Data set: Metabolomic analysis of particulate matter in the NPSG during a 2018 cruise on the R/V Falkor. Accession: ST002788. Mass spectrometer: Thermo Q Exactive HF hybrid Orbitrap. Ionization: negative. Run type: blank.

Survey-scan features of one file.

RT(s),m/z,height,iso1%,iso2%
513,219.087,1.6e5,-,-
513,61.010,1.1e5,-,-
514,392.820,3.6e5,-,-
515,190.974,4.5e5,-,-
515,148.961,3.0e5,-,-
515,96.976,1.6e5,-,-
515,289.130,1.3e5,-,-
517,227.338,2.0e5,-,-
517,60.979,1.5e5,-,-
518,96.911,1.9e5,-,-
518,65.013,7.7e5,-,-
518,148.051,7.7e5,-,-
518,68.013,7.4e5,-,-
518,136.051,7.3e5,-,-
518,134.035,7.1e5,-,-
518,82.029,6.7e5,-,-
518,118.040,6.6e5,-,-
518,105.045,6.4e5,-,-
518,133.051,6.3e5,-,-
518,157.051,6.3e5,-,-
518,66.009,5.7e5,-,-
518,159.067,5.6e5,-,-
518,122.035,5.5e5,-,-
518,81.045,5.4e5,-,-
518,163.062,5.2e5,-,-
518,123.055,5.1e5,-,-
518,130.040,5.0e5,-,-
518,150.066,4.9e5,-,-
518,171.067,4.7e5,-,-
518,65.997,4.5e5,-,-
518,138.066,4.3e5,-,-
518,107.024,4.3e5,-,-
518,95.024,4.1e5,-,-
518,110.035,3.9e5,-,-
518,124.051,3.8e5,-,-
518,111.055,3.8e5,-,-
518,186.078,3.7e5,-,-
518,177.077,3.5e5,-,-
518,90.009,3.3e5,-,-
518,189.078,3.2e5,-,-
518,175.062,3.1e5,-,-
518,144.056,2.9e5,-,-
518,172.062,2.5e5,-,-
518,147.067,2.5e5,-,-
518,198.078,2.4e5,-,-
518,137.035,2.3e5,-,-
518,94.913,2.3e5,-,-
518,111.019,2.2e5,-,-
518,134.071,2.1e5,-,-
518,121.040,2.1e5,-,-
518,114.019,2.1e5,-,-
518,125.035,2.0e5,-,-
518,307.678,1.9e5,-,-
518,202.073,1.9e5,-,-
518,96.056,1.7e5,-,-
518,187.061,1.6e5,-,-
518,116.024,1.5e5,-,-
518,108.056,1.4e5,-,-
518,214.080,8.9e4,-,-
519,127.039,1.5e5,-,-
519,201.077,1.3e5,-,-
519,172.976,1.3e5,-,-
519,339.905,1.2e5,-,-
520,121.028,1.4e5,-,-
520,213.073,1.4e5,-,-
520,157.015,1.3e5,-,-
521,205.071,5.6e5,-,-
521,217.108,1.0e5,-,-
522,206.952,1.6e5,-,-
522,294.689,1.0e5,-,-
522,119.034,1.0e5,-,-
522,226.054,9.3e4,-,-
524,82.029,4.9e5,-,-
524,155.999,3.4e5,-,-
524,108.019,2.8e5,-,-
525,60.957,2.2e5,-,-
525,273.135,1.1e5,-,-
525,210.059,9.4e4,-,-
526,134.981,5.3e5,-,-
526,273.098,1.1e5,-,-
527,61.017,2.7e5,-,-
527,346.872,1.5e5,-,-
527,60.974,9.8e4,-,-
527,222.765,4.4e5,-,-
527,174.940,1.1e5,-,-
528,227.336,1.6e5,-,-
528,245.103,1.1e5,-,-
530,135.944,1.4e5,-,-
531,60.983,7.3e5,-,-
531,259.732,2.8e5,-,-
531,162.067,2.5e5,-,-
531,93.008,2.4e5,-,-
531,98.024,2.3e5,-,-
531,257.734,2.2e5,-,-
531,84.008,1.5e5,-,-
531,157.015,1.4e5,-,-
531,137.035,1.4e5,-,-
531,119.024,1.3e5,-,-
531,116.025,1.2e5,-,-
531,114.019,1.0e5,-,-
532,145.051,8.0e5,-,-
532,121.051,4.6e5,-,-
532,99.019,1.1e5,-,-
533,261.730,1.2e5,-,-
534,258.733,2.7e5,-,-
534,260.731,2.5e5,-,-
534,215.781,1.3e5,-,-
535,61.027,2.0e5,-,-
535,69.008,1.1e5,-,-
535,136.891,9.3e4,-,-
536,262.729,1.7e5,-,-
536,227.340,1.2e5,-,-
536,215.074,9.1e4,-,-
537,213.784,1.5e5,-,-
537,199.805,1.2e5,-,-
537,101.023,1.1e5,-,-
538,134.894,2.8e5,-,-
538,216.780,2.1e5,-,-
538,213.149,9.4e4,-,-
539,214.783,1.8e5,-,-
539,208.941,1.4e5,-,-
542,176.817,6.5e5,-,-
542,222.765,5.1e5,-,-
542,180.812,4.0e5,-,-
542,136.862,2.7e5,-,-
542,130.040,2.5e5,-,-
542,217.108,1.5e5,-,-
543,60.983,7.2e5,-,-
543,123.901,3.1e5,-,-
543,61.002,2.9e5,-,-
543,256.733,2.3e5,-,-
543,115.039,1.7e5,-,-
543,60.978,1.2e5,-,-
543,66.009,1.0e5,-,-
543,273.135,9.7e4,-,-
544,151.950,1.4e5,-,-
546,136.877,1.8e5,-,-
547,167.836,1.6e5,-,-
547,166.927,1.1e5,-,-
547,74.961,1.0e5,-,-
547,226.907,9.9e4,-,-
547,243.124,8.9e4,-,-
548,150.950,4.0e5,-,-
548,152.947,2.5e5,-,-
548,216.791,1.9e5,-,-
548,138.874,1.7e5,-,-
548,162.067,1.2e5,-,-
548,171.831,1.1e5,-,-
548,218.789,4.7e5,15,-
548,228.904,1.2e5,-,-
549,172.830,1.8e5,-,-
549,156.872,1.2e5,-,-
549,222.784,1.2e5,-,-
550,169.833,1.8e5,-,-
551,220.786,2.9e5,-,-
551,246.057,1.5e5,-,-
552,60.983,5.0e5,-,-
553,145.051,4.4e5,-,-
553,178.833,3.2e5,-,-
553,93.960,2.8e5,-,-
554,65.013,2.4e5,-,-
554,186.078,1.5e5,-,-
554,154.875,1.0e5,-,-
554,125.035,9.9e4,-,-
554,146.035,9.8e4,-,-
554,60.967,9.8e4,-,-
555,204.848,4.7e5,-,-
555,250.796,1.0e5,-,-
556,60.957,1.6e5,-,-
556,266.765,1.5e5,-,-
557,268.762,4.3e5,22,-
557,61.027,1.6e5,-,-
557,169.917,1.4e5,-,-
557,366.680,1.2e5,-,-
557,323.730,1.0e5,-,-
558,206.846,7.5e5,22,59
558,270.759,4.8e5,22,45
558,131.035,3.2e5,-,-
558,223.816,3.0e5,-,-
558,108.936,2.8e5,-,-
558,157.051,2.7e5,-,-
558,364.682,1.5e5,-,-
559,225.813,5.3e5,-,-
559,134.864,4.7e5,-,-
559,212.862,2.7e5,-,-
559,210.840,1.7e5,-,-
560,190.876,3.3e5,-,-
560,186.891,9.6e4,-,-
560,94.956,7.9e5,14,19
560,60.870,2.6e5,-,-
560,205.849,1.2e5,-,-
561,318.735,3.1e5,34,109
561,324.726,1.2e5,-,-
561,192.874,8.8e4,-,-
562,188.879,7.8e5,23,-
562,186.882,5.7e5,-,-
562,132.983,2.9e5,-,-
562,322.729,2.6e5,-,-
562,168.836,1.9e5,-,-
562,312.909,1.4e5,-,-
